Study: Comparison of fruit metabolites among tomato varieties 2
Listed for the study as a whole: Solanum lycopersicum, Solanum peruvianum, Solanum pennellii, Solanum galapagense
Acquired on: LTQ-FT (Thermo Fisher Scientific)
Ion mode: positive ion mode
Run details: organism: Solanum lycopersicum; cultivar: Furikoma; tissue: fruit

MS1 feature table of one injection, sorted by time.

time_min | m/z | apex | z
52.20 | 380.043 | 5.6e3 | -
52.23 | 469.348 | 7.5e3 | -
52.23 | 759.557 | 5.9e3 | -
52.26 | 1390.856 | 2.4e4 | 1
52.26 | 781.542 | 8.1e3 | -
52.26 | 611.274 | 5.1e3 | -
52.31 | 540.604 | 9.0e3 | -
52.34 | 1094.863 | 1.3e4 | 1
52.34 | 811.402 | 8.2e3 | -
52.34 | 758.555 | 6.6e3 | -
52.37 | 780.539 | 1.6e4 | -
52.37 | 1101.664 | 6.8e3 | -
52.37 | 1120.741 | 5.8e3 | -
52.37 | 377.046 | 5.4e3 | -
52.40 | 311.996 | 7.9e3 | -
52.43 | 783.557 | 2.1e4 | -
52.43 | 249.207 | 9.3e3 | -
52.43 | 818.918 | 9.1e3 | -
52.43 | 1142.670 | 7.1e3 | -
52.43 | 1390.771 | 6.0e3 | -
52.45 | 540.449 | 6.2e3 | -
52.48 | 308.001 | 2.2e4 | -
52.54 | 610.305 | 4.1e3 | -
52.62 | 783.593 | 1.3e4 | -
52.65 | 236.178 | 5.0e3 | -
52.68 | 810.873 | 4.4e3 | -
52.73 | 308.001 | 2.2e4 | -
52.73 | 540.939 | 7.8e3 | -
52.73 | 780.575 | 6.0e3 | -
52.76 | 871.578 | 2.1e4 | 1
52.76 | 266.233 | 9.8e3 | -
52.76 | 377.047 | 8.4e3 | -
52.79 | 309.999 | 2.1e4 | -
52.79 | 1225.802 | 7.2e3 | -
52.79 | 811.403 | 6.2e3 | -
52.79 | 376.050 | 5.5e3 | -
52.82 | 381.032 | 4.0e3 | -
52.87 | 1253.542 | 1.7e4 | 1
52.87 | 610.297 | 1.1e4 | -
52.87 | 380.037 | 1.0e4 | -
52.87 | 1123.721 | 1.0e4 | -
52.87 | 609.312 | 8.9e3 | -
52.87 | 1140.623 | 7.1e3 | -
52.87 | 609.240 | 5.2e3 | -
52.87 | 376.023 | 4.8e3 | -
52.87 | 378.021 | 4.0e3 | -
52.90 | 1123.643 | 2.4e4 | -
52.90 | 1141.666 | 1.9e4 | -
52.90 | 553.264 | 1.1e4 | -
52.93 | 609.132 | 4.4e3 | -
52.96 | 783.557 | 1.2e4 | -
52.99 | 782.589 | 1.4e4 | -
52.99 | 608.270 | 7.9e3 | -
52.99 | 1118.684 | 6.8e3 | -
52.99 | 379.030 | 4.3e3 | -
52.99 | 380.016 | 3.7e3 | -
53.02 | 308.001 | 2.0e4 | -
53.05 | 818.918 | 1.0e4 | -
53.16 | 1126.694 | 1.3e4 | -
53.16 | 380.042 | 6.8e3 | -
53.16 | 810.939 | 4.4e3 | -
53.22 | 266.233 | 8.6e3 | -
53.25 | 1495.778 | 9.9e3 | -
53.25 | 1225.799 | 5.9e3 | -
53.25 | 376.023 | 5.9e3 | -
53.25 | 610.305 | 4.4e3 | -
53.25 | 378.020 | 4.1e3 | -
53.28 | 249.206 | 9.9e3 | -
53.28 | 540.449 | 7.7e3 | -
53.28 | 311.996 | 7.1e3 | -
53.28 | 540.939 | 5.3e3 | -
53.31 | 381.036 | 2.0e4 | -
53.31 | 1124.606 | 5.1e3 | -
53.34 | 469.348 | 6.7e3 | -
53.34 | 1119.694 | 5.8e3 | -
53.34 | 810.383 | 5.4e3 | -
53.34 | 380.043 | 4.0e3 | -
53.34 | 1123.743 | 3.9e3 | -
53.37 | 470.358 | 1.0e4 | -
53.37 | 1142.671 | 8.0e3 | -
53.37 | 810.436 | 6.8e3 | -
53.40 | 810.773 | 2.4e3 | -
53.46 | 1495.777 | 7.4e3 | -
53.49 | 1125.692 | 3.3e4 | -
53.49 | 615.488 | 8.6e3 | -
53.49 | 610.298 | 8.5e3 | -
53.49 | 1123.605 | 6.3e3 | -
53.52 | 799.538 | 2.1e4 | 1
53.52 | 796.531 | 7.8e3 | -
53.52 | 1152.591 | 6.9e3 | -
53.52 | 1123.758 | 6.8e3 | -
53.52 | 540.602 | 5.4e3 | -
53.52 | 1101.661 | 3.8e3 | -
53.55 | 408.254 | 2.0e4 | 2
53.55 | 1385.838 | 1.2e4 | 1
53.55 | 808.598 | 1.2e4 | -
53.55 | 1133.749 | 9.3e3 | -
53.55 | 1198.694 | 8.5e3 | 1
53.58 | 777.556 | 3.2e4 | 1
53.58 | 377.051 | 3.1e3 | -
53.61 | 380.042 | 5.0e3 | -
53.64 | 378.039 | 3.5e4 | -
53.64 | 1199.195 | 1.1e4 | -
53.64 | 815.511 | 1.1e4 | 1
53.64 | 809.602 | 6.4e3 | -
53.64 | 615.511 | 3.6e3 | -
53.67 | 309.998 | 1.8e4 | -
53.67 | 794.562 | 1.1e4 | 1
53.67 | 469.348 | 7.8e3 | -
53.67 | 311.996 | 7.5e3 | -
53.67 | 810.885 | 6.4e3 | -
53.67 | 1124.724 | 6.4e3 | -
53.67 | 797.031 | 6.3e3 | -
53.71 | 794.600 | 5.4e3 | -
53.74 | 782.542 | 1.1e4 | -
53.74 | 1142.664 | 7.1e3 | -
53.74 | 810.939 | 5.1e3 | -
53.77 | 308.001 | 2.1e4 | -
53.80 | 1120.735 | 5.2e3 | -
53.92 | 266.233 | 1.2e4 | -
53.92 | 780.539 | 9.4e3 | -
53.92 | 1118.560 | 2.9e3 | -
53.95 | 610.215 | 4.3e3 | -
54.01 | 610.306 | 5.8e3 | -
54.01 | 540.939 | 5.2e3 | -
54.01 | 758.550 | 4.2e3 | -
54.04 | 553.598 | 8.6e3 | -
54.04 | 610.296 | 8.1e3 | -
54.04 | 236.178 | 3.7e3 | -
54.07 | 607.267 | 2.5e4 | -
54.07 | 309.998 | 2.1e4 | -
54.07 | 1124.647 | 1.6e4 | -
54.07 | 783.556 | 1.2e4 | -
54.07 | 1142.665 | 7.6e3 | -
54.10 | 610.261 | 5.8e3 | -
54.13 | 249.206 | 8.2e3 | -
54.13 | 609.312 | 6.1e3 | -
54.13 | 810.383 | 6.0e3 | -
54.16 | 818.416 | 8.1e3 | -
54.19 | 541.283 | 1.3e4 | -
54.19 | 1139.696 | 5.6e3 | -
54.22 | 1253.539 | 1.1e4 | 1
54.22 | 1124.724 | 6.2e3 | -
54.22 | 781.540 | 5.6e3 | -
54.22 | 377.046 | 4.8e3 | -
54.22 | 379.030 | 4.6e3 | -
54.27 | 266.233 | 9.1e3 | -
54.27 | 540.604 | 5.4e3 | -
54.27 | 780.574 | 5.1e3 | -
54.30 | 742.542 | 5.8e3 | -
54.30 | 810.939 | 4.6e3 | -
54.33 | 381.036 | 1.8e4 | -
54.33 | 756.559 | 6.9e3 | -
54.33 | 1140.620 | 6.8e3 | -
54.33 | 783.592 | 6.7e3 | -
54.36 | 1255.543 | 7.9e3 | -
54.36 | 1390.845 | 6.0e3 | -
54.39 | 782.605 | 3.8e3 | -
54.42 | 469.356 | 3.3e4 | -
54.48 | 380.043 | 6.4e3 | -
54.51 | 610.262 | 4.4e3 | -
54.54 | 378.039 | 3.3e4 | -
54.54 | 714.510 | 1.3e4 | -
54.54 | 236.186 | 7.1e3 | -
54.54 | 810.883 | 6.5e3 | -
54.54 | 611.277 | 4.9e3 | -
54.57 | 382.030 | 1.6e4 | -
54.57 | 608.269 | 8.8e3 | -
54.60 | 607.251 | 4.4e3 | -
54.60 | 812.424 | 3.7e3 | -
54.63 | 1159.757 | 1.1e4 | -
54.63 | 781.542 | 4.5e3 | -
54.66 | 308.001 | 2.1e4 | -
54.66 | 782.553 | 1.4e4 | -
54.66 | 1133.750 | 9.1e3 | -
54.66 | 610.297 | 7.7e3 | -
54.66 | 1118.688 | 7.3e3 | -
54.69 | 1139.618 | 9.6e3 | -
54.69 | 714.568 | 7.4e3 | -
54.76 | 1132.746 | 1.3e4 | -
54.76 | 783.558 | 8.6e3 | -
54.76 | 1123.747 | 5.5e3 | -
54.79 | 266.233 | 1.2e4 | -
54.79 | 818.917 | 7.4e3 | -
54.79 | 782.604 | 5.4e3 | -
54.85 | 236.178 | 3.7e3 | -
54.94 | 235.175 | 5.6e3 | -
55.03 | 540.604 | 3.3e4 | 3
55.03 | 377.038 | 2.2e4 | -
55.03 | 545.947 | 1.5e4 | -
55.03 | 609.312 | 1.4e4 | -
55.03 | 609.241 | 1.1e4 | -
55.06 | 415.200 | 3.0e4 | -
55.06 | 415.450 | 2.5e4 | -
55.06 | 843.460 | 1.2e4 | -
55.06 | 810.344 | 5.4e3 | -
55.06 | 609.216 | 3.7e3 | -
55.08 | 1080.899 | 1.4e4 | -
55.08 | 1115.572 | 1.2e4 | -
55.11 | 311.002 | 3.3e4 | -
